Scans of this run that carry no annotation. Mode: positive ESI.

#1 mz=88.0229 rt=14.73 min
76.0027 = 655 / 77.9980 = 586 / 82.9945 = 794 / 85.0032 = 207 / 86.0068 = 1000 / 86.0207 = 724

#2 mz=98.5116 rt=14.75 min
77.9981 = 68 / 86.0059 = 100 / 87.0042 = 886 / 96.0088 = 1000 / 97.0091 = 163

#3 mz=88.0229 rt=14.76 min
74.9367 = 147 / 77.9967 = 384 / 86.0059 = 1000

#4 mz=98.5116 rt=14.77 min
77.9989 = 53 / 87.0038 = 942 / 90.9476 = 76 / 95.0111 = 41 / 96.0093 = 1000

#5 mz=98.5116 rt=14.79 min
77.9991 = 58 / 86.0055 = 44 / 87.0036 = 939 / 96.0090 = 1000

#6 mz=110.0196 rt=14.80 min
77.9986 = 78 / 86.0061 = 44 / 87.0038 = 1000 / 95.0114 = 45 / 96.0088 = 820 / 98.0135 = 53 / 99.0125 = 290 / 105.0138 = 103 / 110.0191 = 93

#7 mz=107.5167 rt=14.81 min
77.0021 = 131 / 78.9953 = 100 / 86.0052 = 1000 / 87.0029 = 53 / 88.0235 = 97 / 91.0224 = 81 / 95.0105 = 447 / 96.0207 = 62 / 98.0117 = 172 / 104.0335 = 91

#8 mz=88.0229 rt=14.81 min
77.9979 = 104 / 82.9920 = 57 / 85.0057 = 75 / 86.0050 = 1000 / 86.0275 = 66

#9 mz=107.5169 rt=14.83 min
78.9959 = 85 / 86.0060 = 1000 / 88.9529 = 72 / 89.1069 = 119 / 95.0117 = 621 / 96.0090 = 495 / 99.1184 = 143 / 104.0166 = 136

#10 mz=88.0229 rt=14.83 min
77.9986 = 704 / 86.0058 = 1000

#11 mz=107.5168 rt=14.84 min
86.0064 = 1000 / 87.0024 = 131 / 90.9513 = 174 / 93.0245 = 110 / 94.1313 = 145 / 95.0127 = 826 / 95.0307 = 113 / 97.0059 = 188 / 98.0186 = 163 / 99.9030 = 113

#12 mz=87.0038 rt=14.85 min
86.0068 = 1000 / 87.0029 = 602 / 87.1427 = 133

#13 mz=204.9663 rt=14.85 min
114.9706 = 167 / 151.0128 = 214 / 159.0316 = 161 / 175.0374 = 171 / 179.0523 = 134 / 181.9498 = 174 / 186.9589 = 137 / 192.0390 = 1000 / 194.9474 = 124 / 199.9898 = 124

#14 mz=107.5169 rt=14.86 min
77.0049 = 100 / 77.9934 = 78 / 86.0068 = 1000 / 87.0031 = 250 / 95.0096 = 645 / 95.0313 = 81 / 96.0098 = 317 / 97.9508 = 67 / 98.0128 = 97 / 99.0125 = 125

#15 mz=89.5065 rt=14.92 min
77.9981 = 77 / 86.0058 = 59 / 87.0035 = 1000

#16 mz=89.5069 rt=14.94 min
77.9987 = 54 / 86.0061 = 47 / 87.0037 = 1000

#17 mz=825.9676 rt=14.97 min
263.9031 = 92 / 269.9692 = 77 / 337.8995 = 79 / 449.9130 = 75 / 581.9346 = 152 / 693.8988 = 100 / 695.9490 = 77 / 739.5949 = 73 / 821.9935 = 83 / 825.9650 = 1000

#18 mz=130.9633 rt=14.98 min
78.9988 = 131 / 88.0040 = 202 / 88.0249 = 111 / 88.9504 = 139 / 90.9474 = 440 / 97.0094 = 528 / 100.9451 = 102 / 113.9636 = 1000 / 115.9736 = 108 / 122.0178 = 310

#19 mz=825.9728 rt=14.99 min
263.9042 = 210 / 337.8957 = 101 / 471.9210 = 98 / 581.9362 = 104 / 684.4902 = 101 / 693.9557 = 113 / 707.0946 = 104 / 727.8234 = 101 / 822.0242 = 125 / 825.9656 = 1000

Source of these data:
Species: Citrus sinensis
Mass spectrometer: maXis 4G
Study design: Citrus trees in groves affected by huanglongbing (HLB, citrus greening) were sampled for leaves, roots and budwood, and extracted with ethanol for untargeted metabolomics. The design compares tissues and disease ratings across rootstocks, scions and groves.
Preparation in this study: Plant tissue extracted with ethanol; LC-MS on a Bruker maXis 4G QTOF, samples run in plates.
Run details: strain: Hamlin; material: Budwood
Dataset: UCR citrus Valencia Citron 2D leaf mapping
